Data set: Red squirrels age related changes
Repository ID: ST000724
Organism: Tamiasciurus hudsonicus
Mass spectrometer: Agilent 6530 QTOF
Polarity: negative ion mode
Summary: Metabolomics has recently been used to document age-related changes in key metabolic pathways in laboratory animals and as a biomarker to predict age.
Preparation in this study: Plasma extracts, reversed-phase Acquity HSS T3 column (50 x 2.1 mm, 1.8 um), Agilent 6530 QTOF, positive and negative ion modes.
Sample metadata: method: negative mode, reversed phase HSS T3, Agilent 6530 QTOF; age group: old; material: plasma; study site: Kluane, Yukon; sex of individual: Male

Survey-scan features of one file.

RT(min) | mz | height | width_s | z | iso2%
24.08 | 580.495 | 2.1e3 | 4 | 1 | -
24.09 | 758.541 | 1.5e3 | 4 | - | -
24.09 | 744.555 | 1.4e3 | 4 | - | -
24.10 | 720.519 | 6.4e3 | 3 | 1 | 13
24.10 | 507.273 | 3.6e3 | 8 | 1 | -
24.10 | 687.543 | 2.4e3 | 5 | 1 | -
24.10 | 766.539 | 1.8e3 | 4 | 1 | -
24.11 | 610.506 | 1.7e3 | 3 | - | -
24.11 | 822.567 | 1.5e3 | 5 | 1 | -
24.11 | 782.687 | 1.4e3 | 11 | 1 | 30
24.11 | 895.499 | 1.3e3 | 4 | 1 | 78
24.11 | 877.529 | 3.0e3 | 6 | 1 | -
24.11 | 945.512 | 1.6e3 | 7 | 1 | -
24.11 | 895.509 | 1.4e3 | 6 | 1 | 71
24.12 | 883.542 | 6.4e3 | 7 | 1 | -
24.12 | 805.528 | 4.9e3 | 7 | 1 | -
24.12 | 868.554 | 4.4e3 | 4 | 1 | -
24.12 | 874.555 | 3.4e3 | 4 | 1 | -
24.12 | 773.545 | 1.2e3 | 8 | - | -
24.13 | 873.517 | 2.1e3 | 6 | - | -
24.13 | 951.528 | 2.1e3 | 7 | 1 | -
24.14 | 226.978 | 1.3e3 | 32 | - | -
24.15 | 590.491 | 3.7e3 | 4 | 1 | 46
24.15 | 163.898 | 3.6e3 | 4 | - | -
24.15 | 880.538 | 1.5e3 | 4 | 1 | -
24.15 | 772.550 | 1.3e3 | 4 | - | -
24.15 | 165.895 | 1.2e3 | 4 | - | -
24.16 | 600.520 | 8.0e3 | 4 | 1 | 9
24.16 | 119.908 | 2.8e3 | 5 | - | -
24.16 | 134.892 | 1.4e3 | 3 | - | -
24.16 | 840.534 | 7.0e3 | 3 | 1 | 46
24.16 | 986.533 | 3.0e3 | 3 | 1 | 25
24.16 | 908.521 | 2.0e3 | 3 | 1 | 55
24.16 | 751.539 | 1.5e3 | 3 | - | -
24.17 | 856.533 | 4.1e3 | 3 | - | -
24.18 | 778.518 | 3.5e3 | 4 | 1 | 43
24.18 | 780.530 | 1.6e3 | 6 | - | -
24.19 | 512.281 | 3.6e3 | 5 | 1 | 14
24.19 | 598.504 | 2.3e3 | 3 | 1 | -
24.20 | 491.360 | 7.3e3 | 14 | 1 | 22
24.20 | 762.510 | 3.4e3 | 4 | - | -
24.20 | 791.536 | 2.3e3 | 2 | - | -
24.21 | 407.315 | 5.5e3 | 3 | 1 | -
24.21 | 982.747 | 4.6e3 | 11 | 1 | 26
24.21 | 468.255 | 4.1e3 | 4 | 1 | -
24.21 | 568.495 | 3.5e3 | 4 | 1 | -
24.22 | 792.524 | 1.8e3 | 7 | - | -
24.23 | 173.926 | 6.8e3 | 17 | - | -
24.23 | 722.666 | 3.3e3 | 10 | 1 | -
24.24 | 868.534 | 3.9e3 | 7 | 1 | -
24.25 | 884.521 | 3.5e3 | 8 | - | -
24.25 | 956.519 | 1.8e3 | 8 | - | -
24.26 | 962.533 | 4.2e3 | 7 | 1 | 28
24.26 | 841.566 | 2.6e3 | 4 | 1 | 19
24.26 | 952.509 | 1.6e3 | 10 | - | -
24.26 | 163.898 | 4.2e3 | 9 | - | -
24.26 | 712.636 | 1.8e3 | 9 | - | -
24.28 | 144.923 | 7.7e3 | 18 | 1 | -
24.28 | 538.298 | 4.8e3 | 3 | 1 | -
24.28 | 119.908 | 3.3e3 | 9 | - | -
24.28 | 838.560 | 2.7e3 | 6 | 1 | -
24.28 | 207.924 | 1.4e3 | 10 | - | -
24.28 | 433.330 | 1.4e3 | 4 | - | -
24.28 | 164.925 | 1.3e3 | 15 | - | -
24.29 | 912.519 | 2.7e3 | 7 | 1 | -
24.29 | 348.951 | 2.5e3 | 5 | - | -
24.29 | 494.271 | 1.2e3 | 4 | - | -
24.30 | 844.534 | 7.3e3 | 4 | 1 | -
24.30 | 766.521 | 5.8e3 | 5 | 1 | 39
24.30 | 134.889 | 1.8e3 | 6 | - | -
24.30 | 846.552 | 1.5e3 | 5 | 1 | -
24.30 | 102.946 | 1.3e3 | 13 | - | -
24.31 | 834.520 | 3.0e3 | 14 | 1 | 38
24.31 | 363.946 | 1.5e3 | 10 | - | -
24.31 | 817.558 | 5.6e3 | 5 | 1 | -
24.31 | 882.549 | 2.6e3 | 6 | 1 | -
24.31 | 740.545 | 2.4e3 | 4 | - | -
24.31 | 804.534 | 1.9e3 | 5 | - | -
24.31 | 165.896 | 1.5e3 | 9 | - | -
24.32 | 739.550 | 3.7e3 | 4 | - | -
24.32 | 741.545 | 2.1e3 | 4 | 1 | -
24.32 | 376.927 | 1.6e3 | 10 | 1 | -
24.32 | 807.540 | 1.4e3 | 6 | 1 | 60
24.34 | 698.912 | 1.9e3 | 19 | - | -
24.34 | 171.947 | 1.3e3 | 18 | - | -
24.35 | 840.534 | 7.4e3 | 3 | 1 | 46
24.35 | 986.536 | 3.4e3 | 4 | 1 | 25
24.35 | 908.523 | 2.8e3 | 4 | 1 | 57
24.35 | 980.515 | 1.4e3 | 3 | 1 | -
24.35 | 976.501 | 1.3e3 | 5 | 1 | 58
24.36 | 348.947 | 2.5e3 | 4 | - | -
24.36 | 102.949 | 1.6e3 | 8 | - | -
24.36 | 428.187 | 1.4e3 | 9 | 1 | -
24.36 | 762.572 | 7.6e3 | 4 | - | -
24.36 | 362.946 | 4.6e3 | 10 | - | -
24.36 | 877.583 | 1.8e3 | 4 | 1 | -
24.37 | 830.571 | 1.9e3 | 7 | - | -
24.37 | 748.554 | 1.8e3 | 4 | - | -
24.38 | 853.576 | 3.7e3 | 6 | 1 | -
24.38 | 956.519 | 2.0e3 | 4 | 1 | -
24.43 | 764.532 | 3.1e3 | 8 | 1 | -
24.43 | 773.542 | 1.7e3 | 4 | - | -
24.43 | 982.748 | 1.6e3 | 9 | 1 | 28
24.45 | 746.515 | 6.9e3 | 4 | 1 | 17
24.45 | 734.516 | 1.3e3 | 4 | 1 | -
24.46 | 633.446 | 1.2e3 | 5 | - | -
24.47 | 619.425 | 2.3e3 | 4 | 1 | -
24.47 | 305.179 | 2.0e3 | 4 | - | -
24.47 | 148.930 | 1.6e3 | 16 | - | -
24.47 | 333.212 | 1.6e3 | 4 | - | -
24.48 | 888.548 | 2.6e3 | 7 | - | -
24.48 | 876.578 | 2.2e3 | 6 | 1 | 24
24.48 | 806.571 | 2.1e3 | 6 | - | -
24.49 | 722.514 | 3.5e3 | 3 | 1 | -
24.49 | 772.592 | 3.2e3 | 3 | - | -
24.49 | 609.398 | 1.8e3 | 4 | 1 | 53
24.49 | 696.498 | 1.5e3 | 3 | 1 | -
24.50 | 572.481 | 6.5e3 | 4 | 1 | 43
24.50 | 816.548 | 1.9e3 | 4 | 1 | -
24.50 | 752.532 | 1.3e3 | 3 | - | -
24.51 | 813.556 | 2.1e3 | 11 | - | -
24.51 | 938.532 | 2.7e3 | 4 | 1 | 21
24.51 | 932.518 | 1.3e3 | 4 | 1 | -
24.51 | 171.944 | 1.3e3 | 3 | - | -
24.52 | 173.958 | 4.6e3 | 3 | - | -
24.52 | 860.523 | 2.1e3 | 4 | - | -
24.52 | 147.927 | 1.6e3 | 10 | - | -
24.53 | 231.931 | 2.4e3 | 11 | - | -
24.54 | 353.342 | 2.0e3 | 4 | 1 | -
24.54 | 362.945 | 1.7e3 | 6 | 1 | -
24.55 | 129.936 | 6.8e3 | 32 | - | -
24.57 | 888.560 | 2.5e3 | 3 | - | -
24.57 | 834.616 | 1.3e3 | 3 | - | -
24.61 | 173.928 | 8.4e3 | 15 | - | -
24.62 | 914.522 | 1.9e3 | 7 | 1 | -
24.63 | 159.947 | 1.4e3 | 11 | - | -
24.64 | 958.537 | 1.7e3 | 10 | - | -
24.65 | 964.554 | 2.4e3 | 5 | 1 | 27
24.66 | 473.399 | 4.4e3 | 3 | - | -
24.66 | 526.275 | 4.1e3 | 2 | 1 | 76
24.66 | 519.402 | 1.9e3 | 4 | - | -
24.66 | 900.531 | 1.5e3 | 6 | - | -
24.67 | 542.289 | 7.5e3 | 7 | 1 | -
24.67 | 843.573 | 7.5e3 | 6 | - | -
24.67 | 598.497 | 4.5e3 | 4 | 1 | 43
24.67 | 421.227 | 3.1e3 | 7 | - | -
24.67 | 864.574 | 2.8e3 | 6 | - | -
24.67 | 98.939 | 2.6e3 | 7 | - | -
24.67 | 667.461 | 2.4e3 | 3 | - | -
24.67 | 611.431 | 1.7e3 | 5 | 1 | -
24.67 | 307.194 | 1.4e3 | 6 | - | -
24.68 | 798.585 | 8.0e3 | 4 | 1 | -
24.68 | 792.550 | 7.8e3 | 5 | 1 | -
24.68 | 813.558 | 6.2e3 | 5 | 1 | 49
24.68 | 808.522 | 4.5e3 | 4 | 1 | -
24.68 | 102.936 | 4.0e3 | 6 | - | -
24.68 | 794.560 | 3.5e3 | 5 | 1 | 49
24.68 | 714.512 | 3.5e3 | 5 | - | -
24.68 | 850.569 | 3.3e3 | 4 | 1 | -
24.68 | 911.573 | 3.0e3 | 6 | 1 | -
24.68 | 982.737 | 2.7e3 | 6 | 1 | -
24.68 | 679.514 | 2.4e3 | 4 | 1 | -
24.68 | 705.542 | 2.3e3 | 6 | - | -
24.68 | 990.749 | 2.2e3 | 6 | 1 | 55
24.68 | 391.289 | 1.9e3 | 8 | - | -
24.68 | 305.184 | 1.7e3 | 5 | - | -
24.68 | 117.928 | 1.6e3 | 5 | - | -
24.68 | 293.179 | 1.5e3 | 6 | - | -
24.68 | 717.540 | 1.4e3 | 4 | 1 | 57
24.69 | 754.539 | 7.1e3 | 6 | 1 | -
24.69 | 192.929 | 6.8e3 | 5 | - | -
24.69 | 507.273 | 5.9e3 | 6 | 1 | -
24.69 | 821.551 | 5.3e3 | 11 | 1 | 24
24.69 | 771.531 | 5.0e3 | 6 | - | -
24.69 | 987.716 | 4.9e3 | 5 | 1 | 55
24.69 | 255.233 | 4.8e3 | 4 | 1 | -
24.69 | 845.547 | 4.6e3 | 4 | - | -
24.69 | 756.553 | 4.3e3 | 5 | - | -
24.69 | 738.513 | 4.3e3 | 6 | 1 | -
24.69 | 757.557 | 3.7e3 | 5 | 1 | 74
24.69 | 800.571 | 2.9e3 | 5 | 1 | -
24.69 | 729.528 | 2.9e3 | 10 | - | -
24.69 | 977.692 | 2.7e3 | 6 | - | -
24.69 | 762.524 | 2.7e3 | 7 | - | -
24.69 | 789.553 | 2.7e3 | 5 | - | -
24.69 | 978.721 | 2.5e3 | 5 | 1 | 59
24.69 | 929.694 | 2.4e3 | 5 | - | -
24.69 | 403.164 | 2.3e3 | 5 | - | -
24.69 | 431.193 | 2.3e3 | 5 | - | -
24.69 | 279.232 | 2.3e3 | 5 | - | -
24.69 | 190.928 | 2.2e3 | 6 | - | -
24.69 | 961.752 | 2.2e3 | 3 | 1 | -
24.69 | 734.515 | 2.2e3 | 4 | 1 | 60
24.69 | 945.764 | 2.1e3 | 4 | - | -
24.69 | 225.063 | 1.8e3 | 6 | - | -
24.69 | 337.209 | 1.8e3 | 5 | - | -
24.69 | 377.270 | 1.7e3 | 6 | - | -
24.69 | 349.230 | 1.6e3 | 5 | - | -
24.69 | 411.243 | 1.4e3 | 4 | - | -
24.69 | 730.549 | 1.3e3 | 6 | - | -
